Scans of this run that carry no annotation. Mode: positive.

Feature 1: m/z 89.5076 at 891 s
'87.005','100'; '78.001','15';
'86.007','7'; '82.996','5';
'77.000','4'

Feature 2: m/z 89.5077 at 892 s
'87.005','100'; '78.000','10';
'88.005','3'; '86.005','2'

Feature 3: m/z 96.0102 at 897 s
'87.006','100'; '78.001','30';
'96.009','21'; '88.006','15';
'86.008','9'; '82.995','4';
'89.004','4'; '93.001','2'

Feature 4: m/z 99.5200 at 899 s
'87.005','100'; '96.010','42';
'78.001','31'; '88.005','25';
'91.000','11'; '90.944','11';
'97.010','10'; '86.948','9';
'74.939','7'

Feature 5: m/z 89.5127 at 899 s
'87.005','100'; '78.000','27';
'82.997','7'; '86.008','5';
'88.003','5'; '77.001','3';
'78.999','3'

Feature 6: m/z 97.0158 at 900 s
'87.005','100'; '78.000','77';
'90.951','18'; '89.005','17';
'95.012','12'; '89.964','11';
'89.941','11'; '83.999','8';
'85.929','7'

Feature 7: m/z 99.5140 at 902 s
'87.006','100'; '96.010','48';
'90.949','22'; '97.009','14';
'78.001','13'; '86.007','11';
'98.007','11'; '74.935','7'

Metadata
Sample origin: Citrus sinensis
MS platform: maXis 4G
Preparation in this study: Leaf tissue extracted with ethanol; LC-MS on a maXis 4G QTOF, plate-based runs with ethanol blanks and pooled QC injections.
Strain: Valencia orange
Extract: ethanol
Material: leaf
Project: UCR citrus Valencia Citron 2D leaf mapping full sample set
